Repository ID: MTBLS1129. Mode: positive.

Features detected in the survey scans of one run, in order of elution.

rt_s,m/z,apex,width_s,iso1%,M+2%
195,216.089,2.0e3,5,-,-
195,267.156,2.1e3,4,-,-
195,279.096,7.9e3,3,-,-
195,464.024,2.3e3,3,-,-
195,529.006,2.2e3,3,-,-
196,450.040,1.4e4,3,17,10
196,367.041,5.7e3,3,17,-
196,472.022,5.0e3,2,24,-
196,695.557,4.8e3,2,46,-
196,445.085,3.5e3,3,-,-
196,411.003,3.0e3,2,-,-
196,595.962,2.9e3,3,-,-
196,446.016,2.4e3,3,-,-
196,171.054,2.3e3,2,-,-
196,389.022,2.2e3,2,-,-
196,200.036,2.0e3,2,-,-
196,695.961,9.5e3,3,-,-
196,696.162,6.9e3,3,-,-
196,696.362,4.5e3,3,-,-
196,869.449,3.2e3,3,73,-
196,579.806,2.8e3,2,148,-
196,956.999,2.8e3,3,-,-
196,258.130,2.7e3,31,-,-
196,957.426,2.0e3,3,-,-
196,115.960,2.0e3,43,-,-
196,695.762,9.5e3,3,11,-
196,579.971,5.2e3,3,62,-
196,869.699,3.4e3,2,-,-
196,957.289,2.2e3,3,-,-
196,695.564,4.5e3,3,48,-
197,241.999,2.6e3,5,-,-
197,203.063,1.3e4,4,13,-
197,256.168,2.1e3,2,-,-
198,257.979,9.0e3,2,-,-
198,315.076,4.6e3,2,-,-
199,285.131,1.2e4,3,-,-
199,369.145,5.0e3,3,18,-
199,341.133,3.0e3,3,-,-
199,385.902,2.4e3,58,-,-
199,299.893,2.2e3,28,-,-
200,216.086,2.0e3,3,-,-
200,247.083,3.9e3,3,-,-
200,857.368,2.5e3,3,-,-
201,769.336,9.6e3,3,-,-
201,651.058,5.0e3,3,-,-
201,277.141,2.8e3,3,-,-
201,857.474,2.8e3,3,-,-
201,769.154,1.3e4,3,-,-
201,845.970,7.4e3,5,-,-
201,846.170,6.2e3,5,-,-
201,939.628,2.6e3,5,-,-
201,467.302,2.2e3,3,63,-
201,241.995,2.7e3,5,-,-
201,714.815,2.6e3,2,-,-
201,145.006,2.5e3,2,-,-
202,769.245,1.1e4,3,-,-
202,846.068,6.9e3,4,-,-
202,846.270,4.9e3,5,-,-
202,939.740,3.2e3,6,130,-
202,279.096,7.9e3,3,-,-
202,705.397,5.0e3,3,-,-
202,939.854,4.6e3,4,-,-
202,939.962,3.9e3,6,-,-
202,271.916,3.3e3,6,-,-
202,219.896,2.8e3,23,-,-
202,705.567,2.2e3,3,-,-
202,257.135,6.5e3,4,-,-
202,940.301,2.2e3,5,-,-
203,236.999,3.5e3,12,-,-
203,942.395,2.1e3,2,82,-
203,341.134,4.3e3,3,-,-
203,940.186,3.1e3,7,-,-
203,203.033,3.1e3,3,-,-
203,489.316,2.9e3,2,43,-
203,56.966,2.8e3,126,-,-
203,239.966,1.3e4,108,-,-
203,282.907,4.7e3,5,-,-
203,129.979,4.1e3,270,-,-
204,240.965,2.7e3,15,-,-
205,241.995,2.8e3,8,-,-
205,216.089,2.1e3,3,-,-
205,257.975,8.3e3,4,-,-
205,998.631,2.3e3,5,-,-
205,258.133,2.2e3,5,-,-
205,511.326,3.5e3,2,54,-
206,231.207,3.0e3,3,-,-
206,145.000,2.6e3,4,-,-
206,245.914,3.2e3,18,-,-
206,329.157,2.1e3,2,-,-
206,184.002,1.3e4,301,-,-
206,274.965,3.7e3,18,-,-
207,185.022,9.8e3,43,-,-
207,257.979,9.1e3,10,-,-
207,220.132,2.2e3,3,-,-
207,533.340,4.0e3,2,61,-
208,241.999,2.7e3,4,-,-
208,236.168,3.0e3,8,-,-
209,555.353,5.8e3,2,60,-
209,557.835,2.4e3,2,68,-
209,229.139,5.8e3,4,21,-
209,775.430,2.3e3,3,-,-
210,760.585,2.8e3,12,-,-
210,147.034,2.5e3,18,-,-
210,213.159,2.6e3,3,-,-
210,278.027,2.2e3,5,-,-
210,331.209,1.2e4,4,16,-
210,577.367,8.1e3,3,54,-
210,274.968,3.5e3,4,-,-
210,579.845,2.7e3,3,-,-
210,204.888,2.2e3,26,-,-
211,98.984,6.6e3,3,-,-
211,183.077,4.8e3,3,-,-
211,205.060,3.4e3,3,-,-
211,288.254,2.0e3,3,-,-
211,100.111,4.4e3,1,-,-
211,192.939,3.3e3,2,-,-
211,317.058,2.3e3,2,-,-
211,361.867,2.2e3,26,-,-
211,289.926,2.7e3,110,-,-
211,126.102,2.7e3,114,-,-
211,385.902,2.3e3,20,-,-
212,599.379,9.6e3,2,52,-
212,282.903,5.0e3,12,-,-
212,601.852,3.1e3,2,56,-
212,203.033,3.0e3,30,-,-
212,177.951,2.9e3,64,-,-
212,657.954,2.2e3,3,-,-
212,257.975,8.0e3,4,-,-
212,657.757,2.0e3,2,-,-
213,171.148,9.0e3,3,-,-
213,90.526,5.7e3,159,-,-
213,621.394,1.1e4,2,59,-
213,623.871,3.2e3,2,70,-
213,241.999,2.5e3,8,-,-
214,112.006,2.0e3,127,-,-
214,218.974,2.8e3,6,-,-
214,236.999,3.7e3,27,-,-
214,231.907,6.6e3,4,-,-
214,271.913,2.8e3,5,-,-
215,643.405,1.1e4,2,59,-
215,286.200,5.2e3,2,-,-
215,645.882,3.7e3,3,61,-
215,209.201,3.2e3,4,-,-
215,257.975,7.7e3,3,-,-
215,260.925,3.2e3,28,-,-
215,786.607,2.2e3,2,-,-
215,182.985,2.1e3,31,-,-
216,257.979,8.6e3,8,-,-
216,249.918,2.6e3,21,-,-
216,665.421,1.1e4,3,64,-
216,667.894,4.2e3,2,54,-
216,449.624,3.0e3,2,-,-
216,443.951,2.1e3,2,82,-
216,236.168,7.2e3,5,20,-
217,282.907,4.6e3,2,-,-
217,362.884,2.1e3,111,-,-
217,118.064,8.5e3,2,-,-
217,295.048,6.5e3,3,20,-
217,689.912,3.5e3,2,84,-
217,218.974,3.0e3,31,-,-
217,240.968,2.7e3,4,-,-
217,687.433,1.1e4,2,61,-
217,199.131,7.4e3,2,-,-
217,464.300,4.6e3,2,72,-
217,274.968,3.2e3,2,-,-
217,245.917,3.2e3,3,-,-
217,458.625,2.3e3,2,65,-
217,105.033,2.1e3,3,-,-
218,278.027,2.2e3,4,-,-
218,186.220,2.2e3,3,-,-
218,312.152,3.8e3,3,-,-
219,709.446,1.2e4,2,63,-
219,231.907,6.5e3,16,-,-
219,478.976,5.7e3,2,82,-
219,711.924,4.1e3,3,64,-
219,480.626,3.5e3,2,76,-
219,473.299,2.9e3,2,73,-
219,234.203,5.1e3,3,-,-
219,218.151,5.5e3,32,-,-
219,167.549,3.8e3,26,-,-
219,271.916,3.0e3,8,-,-
219,137.986,2.0e3,112,-,-
220,731.457,1.0e4,2,80,-
220,493.651,7.3e3,3,74,-
220,495.303,3.9e3,2,62,-
220,733.940,3.5e3,3,73,-
220,487.978,2.8e3,2,76,-
220,703.577,2.2e3,8,45,-
220,167.549,3.7e3,202,-,-
220,204.890,2.2e3,16,-,-
221,753.471,1.0e4,2,65,-
221,508.326,7.8e3,2,76,-
221,509.976,4.0e3,3,77,-
221,216.950,3.4e3,175,-,-
221,799.105,2.5e3,3,86,-
221,755.948,3.1e3,2,87,-
221,502.652,2.7e3,3,85,-
221,734.571,2.2e3,7,-,-
221,223.990,2.0e3,15,-,-
222,775.483,8.2e3,1,66,-
